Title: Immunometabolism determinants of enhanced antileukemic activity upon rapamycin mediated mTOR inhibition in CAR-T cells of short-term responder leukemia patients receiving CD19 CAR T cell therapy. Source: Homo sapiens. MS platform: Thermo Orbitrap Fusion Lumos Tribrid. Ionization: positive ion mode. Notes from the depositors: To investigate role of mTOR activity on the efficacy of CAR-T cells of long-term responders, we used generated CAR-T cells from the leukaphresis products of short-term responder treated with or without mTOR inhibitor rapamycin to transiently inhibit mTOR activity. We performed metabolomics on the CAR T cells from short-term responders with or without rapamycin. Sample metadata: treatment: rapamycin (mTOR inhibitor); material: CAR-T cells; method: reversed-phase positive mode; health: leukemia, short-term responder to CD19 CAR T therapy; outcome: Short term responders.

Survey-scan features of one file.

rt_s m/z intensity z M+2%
968 175.1118 7.9e5 - -
968 276.1805 7.5e5 - -
968 536.3430 6.5e5 - -
968 522.3276 6.5e5 - -
968 537.4880 6.3e5 - -
968 458.2750 6.2e5 - -
968 358.2589 5.9e5 - -
968 343.2114 5.7e5 - -
969 271.1538 1.3e6 - -
969 225.1486 5.7e5 - -
969 468.4411 2.0e6 - -
969 374.2173 1.6e6 - -
969 777.2334 7.5e5 - -
969 287.1484 6.7e5 - -
969 724.5293 6.4e5 - -
969 185.1173 5.9e5 - -
969 519.5139 5.9e5 - -
969 524.4678 5.8e5 - -
969 342.3001 5.4e5 - -
969 480.3169 5.3e5 - -
969 297.2062 4.8e5 - -
970 440.4100 1.9e6 1 -
970 405.3730 1.2e6 - -
970 301.1647 8.6e5 - -
970 445.3659 7.8e5 - -
970 205.1223 7.5e5 - -
970 615.4577 6.8e5 - -
970 165.1135 6.2e5 - -
970 399.2376 6.0e5 - -
970 559.3090 5.8e5 - -
970 393.2285 5.6e5 - -
970 138.0994 4.4e5 - -
971 454.4624 7.5e5 - -
971 1075.3023 7.0e5 - -
971 681.4847 8.0e5 - -
971 469.4447 6.3e5 - -
971 459.2571 4.8e5 - -
971 354.2849 3.9e5 - -
972 689.4927 1.8e6 2 -
972 167.1066 1.7e6 - -
972 437.4354 1.2e6 - -
972 711.5053 7.6e5 2 -
972 391.3574 6.2e5 - -
972 552.3376 6.2e5 - -
972 733.5194 6.1e5 - -
972 505.4620 5.6e5 - -
972 123.0934 5.6e5 - -
972 405.2670 5.3e5 - -
972 340.1964 5.3e5 - -
972 154.0863 5.2e5 - -
972 388.2550 4.4e5 - -
972 471.2580 4.3e5 - -
972 449.3988 3.9e5 - -
972 465.2853 5.7e5 - -
972 165.1273 4.4e5 - -
973 194.1540 5.4e5 - -
973 667.4792 2.2e6 2 -
973 379.3207 6.2e5 - -
973 124.1030 5.6e5 - -
973 429.0887 5.2e5 - -
973 343.2111 5.0e5 - -
974 1224.3382 8.3e5 - -
974 191.1067 6.6e5 - -
974 554.4784 6.3e5 - -
974 524.3071 6.1e5 - -
974 192.1020 6.0e5 - -
974 374.2902 5.2e5 - -
974 150.0913 2.1e6 - -
974 446.3114 6.6e5 - -
974 407.2430 5.6e5 - -
974 321.1682 4.5e5 - -
975 136.1120 1.8e6 - -
975 339.2164 6.0e5 - -
975 203.2198 4.5e5 - -
976 402.2849 6.3e5 - -
976 230.1398 5.4e5 - -
976 784.5768 5.1e5 - -
977 426.2181 6.4e5 - -
977 451.2693 6.2e5 - -
977 122.1017 1.1e6 - -
977 151.0754 7.5e5 - -
977 468.2808 3.7e5 - -
978 552.5352 9.3e5 - -
978 474.2697 7.6e5 - -
978 289.1649 6.5e5 - -
978 525.2672 6.3e5 - -
978 519.4023 6.2e5 - -
978 512.3068 5.7e5 - -
978 250.1441 5.5e5 - -
978 426.2701 6.7e5 - -
978 550.3224 6.1e5 - -
979 1001.2830 6.5e5 - -
979 283.1904 5.3e5 - -
980 601.5177 7.3e5 - -
980 513.2307 5.6e5 - -
980 506.3320 5.6e5 - -
980 631.5273 4.8e5 - -
980 513.3875 1.3e6 - -
980 431.1889 8.8e5 - -
980 381.1519 8.5e5 - -
980 599.3399 7.9e5 - -
980 518.2638 7.0e5 - -
980 571.2726 5.1e5 - -
981 495.2568 1.3e6 - -
981 685.4354 1.1e6 - -
981 416.3524 1.0e6 - -
981 399.2372 9.6e5 - -
981 469.2044 8.6e5 - -
981 407.2417 7.6e5 - -
981 465.2839 7.1e5 - -
981 519.2774 6.6e5 - -
981 363.1777 5.7e5 - -
981 153.0546 5.4e5 - -
981 355.1365 4.6e5 - -
981 455.2637 7.5e5 - -
981 243.1228 6.4e5 - -
981 543.2773 5.3e5 - -
982 477.2305 1.3e6 - -
982 593.1575 1.3e6 - -
982 308.0259 1.2e6 - -
982 491.3734 1.2e6 2 -
982 395.1676 9.8e5 - -
982 577.1262 9.1e5 - -
982 322.0777 8.8e5 - -
982 147.1168 7.5e5 - -
982 419.1889 7.1e5 - -
982 475.2146 6.7e5 - -
982 786.6007 6.1e5 - -
982 471.2574 6.1e5 - -
982 479.2249 5.9e5 - -
982 400.2022 5.8e5 - -
982 578.1269 5.6e5 - -
982 299.0618 1.8e6 - -
982 611.1680 1.6e6 - -
982 297.0828 1.1e6 - -
982 612.1688 1.1e6 - -
982 613.3193 9.5e5 - -
982 594.1582 8.3e5 - -
982 281.0509 8.2e5 - -
982 221.1538 7.9e5 - -
982 631.3298 7.8e5 - -
982 318.2277 7.3e5 - -
982 545.2563 7.2e5 - -
982 748.5282 7.0e5 - -
982 351.1414 6.6e5 - -
984 122.1015 1.2e6 - -
984 290.1965 8.4e5 - -
984 346.1859 7.6e5 - -
984 319.1946 7.0e5 - -
984 366.2483 6.3e5 - -
984 518.3327 4.9e5 - -
985 479.4821 9.1e5 - -
985 124.1031 5.8e5 - -
986 323.1850 1.2e6 - -
986 339.2892 6.8e5 - -
986 228.2324 6.6e5 - -
986 315.1802 5.2e5 - -
986 366.2120 4.9e5 - -
986 481.4250 7.5e5 - -
986 709.5153 7.4e5 - -
986 302.1600 6.8e5 - -
986 507.4408 6.8e5 - -
986 496.5084 6.7e5 - -
986 123.0935 4.7e5 - -
987 640.5516 4.8e5 - -
987 153.0546 4.4e5 - -
987 498.4520 1.2e6 - -
987 149.6067 1.0e6 - -
987 778.2293 8.1e5 - -
987 500.2542 6.5e5 - -
987 571.2722 5.9e5 - -
987 286.2012 5.6e5 - -
988 463.4146 1.0e6 - -
988 503.4074 1.0e6 - -
988 313.2010 6.3e5 - -
988 328.2115 6.1e5 - -
988 534.3274 5.6e5 - -
988 166.0863 5.3e5 - -
988 629.3146 4.6e5 - -
988 372.2744 4.1e5 - -
989 681.4268 1.4e6 - -
989 479.2247 5.4e5 - -
990 465.2461 9.7e5 - -
990 851.2506 8.6e5 - -
990 553.2986 8.4e5 - -
990 468.4411 8.3e5 - -
990 161.0961 7.3e5 - -
990 344.2431 6.8e5 - -
990 427.2683 6.4e5 - -
990 483.2940 9.2e5 - -
990 524.4681 7.1e5 - -
990 467.3000 6.3e5 - -
990 311.2217 6.1e5 - -
990 404.1969 5.2e5 - -
991 1221.3432 1.2e6 - -
991 179.1431 5.3e5 - -
991 213.1485 6.9e5 - -
991 430.2438 6.8e5 - -
991 339.2157 6.4e5 - -
991 505.4236 6.3e5 - -
991 279.2318 5.5e5 - -
991 332.2430 4.2e5 - -
992 256.1544 9.3e5 - -
992 122.0913 7.6e5 - -
992 214.2529 7.4e5 - -
992 161.1324 6.3e5 - -
992 599.3398 5.7e5 - -
992 221.1172 4.6e5 - -
993 1149.3213 1.8e6 - -
993 485.2357 1.0e6 - -
993 379.1727 9.9e5 - -
993 792.5524 6.6e5 - -
993 228.2323 6.3e5 - -
993 542.4781 6.3e5 - -
993 253.1048 6.1e5 - -
993 437.2540 5.5e5 - -
993 1222.3406 1.3e6 - -
993 222.1490 1.1e6 - -
993 428.2334 7.8e5 - -
993 490.3010 7.4e5 - -
993 175.1118 6.9e5 - -
993 209.1535 6.2e5 - -
993 509.2726 5.9e5 - -
993 157.0859 5.3e5 - -
993 460.2229 4.6e5 - -
994 682.4587 1.6e6 1 -
994 556.1718 7.3e5 - -
994 545.4546 6.3e5 - -
994 511.2887 5.7e5 - -
994 518.2645 5.1e5 - -
994 1150.3192 1.1e6 - -
994 703.2135 7.4e5 - -
994 301.1644 7.2e5 - -
994 299.1855 6.8e5 - -
995 850.2499 1.2e6 - -
995 710.4896 1.1e6 - -
995 687.4142 1.1e6 - -
995 439.1938 1.0e6 - -
995 287.1476 9.1e5 - -
995 335.2203 8.3e5 - -
995 376.1965 7.6e5 - -
995 255.1955 7.2e5 - -
995 505.4612 7.0e5 - -
995 388.2690 6.4e5 - -
995 382.1919 6.4e5 - -
995 613.3190 5.9e5 - -
995 138.0994 4.5e5 - -
995 121.0886 1.8e6 - -
995 695.4425 1.5e6 1 -
995 365.1569 1.1e6 - -
995 409.2590 9.1e5 - -
995 429.0888 6.9e5 - -
995 552.5351 6.2e5 - -
995 506.2956 5.8e5 - -
995 484.2591 5.7e5 - -
995 474.2698 5.2e5 - -
995 153.0546 4.7e5 - -
996 778.2115 2.1e6 - -
996 507.4767 1.6e6 - -
996 272.1494 1.5e6 - -
996 124.0756 1.5e6 - -
996 365.1938 1.4e6 - -
996 285.1313 1.2e6 - -
996 299.1480 1.1e6 - -
996 370.1917 8.6e5 - -
996 529.4591 8.1e5 - -
996 433.4039 7.1e5 - -
996 343.2110 6.6e5 - -
996 549.4493 6.2e5 - -
996 541.2619 5.8e5 - -
996 589.3192 5.3e5 - -
997 779.2119 2.0e6 - -
997 487.2513 6.4e5 - -
997 513.2300 5.4e5 - -
997 780.2104 1.9e6 - -
997 524.5035 1.3e6 - -
997 411.2362 1.2e6 - -
997 445.2410 1.0e6 - -
997 547.2724 8.4e5 - -
997 527.2461 8.3e5 - -
997 1224.3377 7.5e5 - -
997 489.4669 7.2e5 - -
997 790.5368 6.9e5 - -
997 629.3140 6.9e5 - -
997 440.2336 6.4e5 - -
997 416.2282 5.1e5 - -
997 507.2937 5.0e5 - -
998 1075.3028 2.0e6 - -
998 293.1364 1.3e6 - -
998 439.3396 1.1e6 - -
998 508.4800 9.3e5 - -
998 681.4838 8.9e5 - -
998 351.1411 6.1e5 - -
998 624.5920 5.5e5 - -
998 573.3244 4.8e5 - -
998 1001.2797 1.1e6 - -
998 154.0862 7.8e5 - -
998 368.1762 6.3e5 - -
998 228.2324 5.8e5 - -
998 385.1620 4.8e5 - -
999 927.2609 8.5e5 - -
999 1151.3200 7.3e5 - -
999 277.1046 4.9e5 - -
999 426.2182 7.9e5 - -
999 758.2212 7.8e5 - -
999 451.2678 7.5e5 - -
999 509.2353 6.3e5 - -
1000 1076.3008 1.2e6 - -
1000 327.2164 6.4e5 - -
1000 387.2367 5.9e5 - -
1000 191.1067 5.9e5 - -
1001 311.2219 8.0e5 - -
1001 607.3898 6.5e5 - -
1001 629.5479 6.3e5 - -
1001 545.4548 5.3e5 - -
1001 355.1361 5.2e5 - -
1001 435.4195 1.5e6 - -
1001 279.1205 1.1e6 - -
1001 391.2836 8.6e5 - -
1001 469.2039 7.7e5 - -
1001 122.1009 7.6e5 - -
1001 363.1781 6.9e5 - -
1001 304.2121 6.7e5 - -
1001 276.1805 5.3e5 - -
1002 283.1536 1.8e6 - -
1002 353.1940 1.8e6 - -
1002 367.2098 1.8e6 - -
1002 339.1413 1.7e6 - -
1002 413.1784 1.5e6 - -
1002 475.4123 1.5e6 - -
1002 533.2566 1.4e6 - -
1002 413.2664 1.2e6 - -
1002 529.2617 1.2e6 - -
1002 539.2827 1.2e6 - -
1002 307.1897 1.1e6 - -
1002 265.1427 1.0e6 - -
1002 1220.3426 9.6e5 - -
1002 443.2625 8.9e5 - -
1002 339.2160 8.8e5 - -
1002 460.2230 8.7e5 - -
1002 766.5373 7.8e5 - -
1002 484.2591 6.4e5 - -
1002 435.1990 6.4e5 - -
1002 425.1785 6.0e5 - -
1002 746.5089 5.1e5 - -
1002 345.1519 2.1e6 - -
1002 473.2355 2.0e6 - -
1002 441.2463 1.7e6 - -
1002 557.2929 1.5e6 - -
1002 453.2095 1.5e6 - -
1002 497.2723 1.4e6 - -
1002 386.1866 1.1e6 - -
1002 571.3087 9.8e5 - -
1002 525.2671 9.4e5 - -
1002 547.2724 8.7e5 - -
1002 613.3192 8.2e5 - -
1002 591.2986 8.1e5 - -
1002 451.4148 6.6e5 - -
1002 633.3451 6.5e5 - -
1002 398.1866 5.9e5 - -
1002 170.1175 5.3e5 - -
1003 383.1676 1.7e6 - -
1003 999.2878 1.6e6 - -
1003 485.2722 1.4e6 - -
1003 371.3154 1.4e6 - -
1003 429.2096 1.3e6 - -
1003 1223.3389 1.2e6 - -
1003 237.1105 1.1e6 - -
1003 457.2043 1.1e6 - -
1003 453.2468 1.0e6 - -
1003 810.5991 9.9e5 - -
1003 563.5761 9.5e5 - -
1003 355.2106 9.2e5 - -
1003 475.2514 8.9e5 - -
1003 462.2698 7.7e5 - -
1003 455.2633 7.7e5 - -
1003 230.1399 7.1e5 - -
1003 299.1853 6.5e5 - -
1003 364.1965 6.5e5 - -
1003 393.3727 6.2e5 - -
1003 111.0440 5.6e5 - -
1003 589.5554 5.3e5 - -
1003 474.3217 5.3e5 - -
1003 483.2564 2.2e6 - -
1003 269.1368 2.2e6 - -
1003 457.2409 2.0e6 - -
1003 309.1684 1.6e6 - -
1003 437.2147 1.5e6 - -
1003 541.2984 1.4e6 - -
1003 251.1267 1.2e6 - -
1003 260.1493 1.1e6 - -
1003 399.2368 1.1e6 - -
1003 486.4515 9.7e5 - -
1003 491.4073 9.5e5 - -
1003 393.1886 9.4e5 - -
1003 459.2570 9.1e5 - -
1003 483.2199 9.1e5 - -
1003 792.5529 9.0e5 - -
1003 325.1259 9.0e5 - -
1003 244.1545 8.3e5 - -
